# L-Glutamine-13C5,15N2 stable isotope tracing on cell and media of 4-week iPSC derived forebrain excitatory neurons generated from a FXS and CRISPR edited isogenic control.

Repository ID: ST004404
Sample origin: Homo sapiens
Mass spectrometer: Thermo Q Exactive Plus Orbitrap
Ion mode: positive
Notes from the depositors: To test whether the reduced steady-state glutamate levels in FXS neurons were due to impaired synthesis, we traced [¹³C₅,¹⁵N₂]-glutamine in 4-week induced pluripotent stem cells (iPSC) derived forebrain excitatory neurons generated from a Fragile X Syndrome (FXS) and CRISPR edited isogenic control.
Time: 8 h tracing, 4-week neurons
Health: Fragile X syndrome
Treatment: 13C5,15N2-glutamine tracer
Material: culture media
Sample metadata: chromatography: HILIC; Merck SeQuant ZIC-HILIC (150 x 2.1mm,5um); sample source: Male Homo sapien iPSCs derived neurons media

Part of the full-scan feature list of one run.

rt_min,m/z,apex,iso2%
0.10,97.077,7.2e5,-
0.10,73.077,5.1e5,-
0.10,122.072,4.3e5,-
0.10,149.082,1.7e5,-
0.10,173.082,3.2e4,-
0.10,218.104,3.1e4,-
0.12,176.082,3.2e4,-
0.12,189.123,2.7e4,-
0.15,537.166,3.2e4,-
0.15,139.062,3.1e4,-
0.15,150.055,3.1e4,-
0.17,111.075,2.5e4,-
0.19,194.154,3.4e4,-
0.19,314.269,2.6e4,-
0.22,177.077,3.4e4,-
0.22,209.154,3.2e4,-
0.22,170.129,3.0e4,-
0.24,96.064,3.0e4,-
0.27,200.165,3.0e4,-
0.29,773.274,2.5e4,-
0.29,125.038,2.4e4,-
0.32,214.253,4.0e4,-
0.34,438.379,3.2e4,-
0.34,229.236,2.7e4,-
0.36,225.196,2.8e4,-
0.36,173.117,2.4e4,-
0.41,89.055,2.9e4,-
0.44,108.056,8.2e4,-
0.44,220.119,3.6e4,-
0.44,244.933,2.7e4,-
0.46,177.077,3.2e4,-
0.51,125.082,2.7e5,-
0.51,183.088,4.6e4,-
0.51,161.071,4.5e4,-
0.51,113.083,4.3e4,-
0.51,222.149,3.9e4,-
0.51,267.195,3.7e4,-
0.51,105.034,3.7e4,-
0.51,96.064,3.5e4,-
0.51,312.362,3.3e4,-
0.51,194.093,2.7e4,-
0.53,97.077,7.6e5,-
0.53,112.087,7.1e5,-
0.53,145.097,1.2e5,-
0.53,146.118,5.2e4,-
0.53,204.124,3.2e4,-
0.53,194.154,2.9e4,-
0.53,424.363,2.8e4,-
0.56,73.077,6.5e5,-
0.56,111.067,5.4e4,-
0.56,233.079,4.5e4,-
0.56,110.097,4.1e4,-
0.56,136.048,3.0e4,-
0.56,119.061,2.9e4,-
0.56,241.180,2.8e4,-
0.56,184.097,2.6e4,-
0.58,206.025,2.0e5,-
0.58,99.092,1.8e5,-
0.58,108.081,1.2e5,-
0.58,179.082,4.3e4,-
0.58,187.098,4.0e4,-
0.58,772.273,3.8e4,-
0.58,262.144,3.0e4,-
0.58,214.108,2.9e4,-
0.58,164.107,2.8e4,-
0.61,85.077,2.2e5,-
0.61,163.098,1.7e5,-
0.61,148.087,1.3e5,-
0.61,105.045,1.2e5,-
0.61,150.103,9.6e4,-
0.61,74.072,9.3e4,-
0.61,121.076,7.9e4,-
0.61,179.118,4.8e4,-
0.61,192.102,4.4e4,-
0.61,180.077,4.3e4,-
0.61,225.124,4.1e4,-
0.61,214.217,3.4e4,-
0.61,192.077,3.3e4,-
0.63,127.087,3.8e5,-
0.63,101.071,2.2e5,-
0.63,98.097,1.2e5,-
0.63,213.233,7.5e4,-
0.63,132.077,3.1e4,-
0.65,177.077,3.8e4,-
0.65,171.138,3.8e4,-
0.65,197.104,3.5e4,-
0.65,218.103,3.3e4,-
0.65,283.165,3.2e4,-
0.65,170.129,3.1e4,-
0.65,142.159,3.1e4,-
0.65,332.186,2.8e4,-
0.68,337.296,6.4e4,-
0.70,164.093,8.9e4,-
0.70,119.090,5.0e4,-
0.70,150.027,4.4e4,-
0.70,192.113,3.5e4,-
0.70,89.060,3.1e4,-
0.73,290.269,4.5e4,-
0.73,122.060,4.5e4,-
0.73,200.128,4.4e4,-
0.73,173.165,3.7e4,-
0.73,772.272,3.6e4,-
0.73,203.184,3.5e4,-
0.73,332.279,3.3e4,-
0.73,153.114,2.8e4,-
0.75,166.123,4.6e4,-
0.75,238.180,3.9e4,-
0.75,256.263,3.8e4,-
0.75,126.077,3.7e4,-
0.75,251.201,3.1e4,-
0.75,847.291,3.0e4,-
0.78,171.077,4.3e4,-
0.78,98.985,4.2e4,-
0.78,244.191,3.1e4,-
0.80,100.113,8.1e5,-
0.80,107.061,3.6e5,-
0.80,127.123,1.6e5,-
0.80,250.892,4.5e4,-
0.80,106.066,3.9e4,-
0.80,394.353,3.9e4,-
0.80,224.165,3.3e4,-
0.80,137.059,2.9e4,-
0.82,124.112,4.2e4,-
0.82,182.118,4.1e4,-
0.82,194.093,3.6e4,-
0.82,192.102,3.1e4,-
0.82,232.181,3.0e4,-
0.85,236.073,4.0e4,-
0.87,209.190,4.2e4,-
0.87,133.101,3.4e4,-
0.87,97.065,3.3e4,-
0.87,685.203,3.2e4,-
0.87,196.133,3.2e4,-
0.87,421.173,2.7e4,-
0.90,392.288,3.4e4,-
0.90,130.050,3.3e4,-
0.90,205.108,3.2e4,-
0.92,122.060,4.9e4,-
0.95,280.163,5.1e4,-
0.95,254.175,3.6e4,-
0.95,277.180,3.6e4,-
0.95,159.077,3.6e4,-
0.95,314.269,3.0e4,-
0.97,144.982,5.8e5,-
0.97,146.980,2.3e5,-
0.97,238.200,1.7e5,-
0.97,130.123,1.5e5,-
0.97,87.100,6.5e4,-
0.97,154.053,5.8e4,-
0.97,159.100,4.5e4,-
0.97,306.072,4.2e4,-
0.97,130.098,4.1e4,-
0.97,278.211,4.0e4,-
0.97,239.212,4.0e4,-
0.97,328.296,3.9e4,-
0.97,209.129,3.8e4,-
0.97,311.269,3.7e4,-
0.97,134.118,3.5e4,-
0.97,846.291,3.3e4,-
0.97,229.119,3.3e4,-
0.97,156.113,3.1e4,-
0.97,176.082,3.1e4,-
0.97,193.097,2.7e4,-
0.99,120.102,1.3e5,-
0.99,186.088,5.3e4,-
0.99,208.133,4.2e4,-
0.99,161.071,3.7e4,-
0.99,438.379,3.5e4,-
0.99,241.180,3.2e4,-
0.99,537.166,3.1e4,-
1.02,210.197,5.8e4,-
1.02,708.511,4.4e4,-
1.02,252.025,4.3e4,-
1.02,198.185,3.9e4,-
1.02,205.086,3.7e4,-
1.02,822.752,3.5e4,-
1.02,186.149,3.5e4,-
1.02,89.055,3.4e4,-
1.02,264.196,3.2e4,-
1.02,178.109,2.9e4,-
1.04,284.207,4.0e4,-
1.04,194.154,3.5e4,-
1.04,209.154,3.5e4,-
1.04,150.027,3.1e4,-
1.07,206.154,4.8e4,-
1.07,353.207,4.7e4,-
1.07,209.165,4.4e4,-
1.07,611.184,4.1e4,-
1.07,149.096,3.9e4,-
1.07,252.159,3.4e4,-
1.07,156.042,3.3e4,-
1.07,210.113,3.1e4,-
1.07,380.337,2.6e4,-
1.07,298.274,2.5e4,-
1.09,270.316,4.0e4,-
1.09,612.182,2.7e4,-
1.12,174.113,4.8e4,-
1.12,75.058,4.3e4,-
1.12,184.170,2.8e4,-
1.14,123.081,3.4e4,-
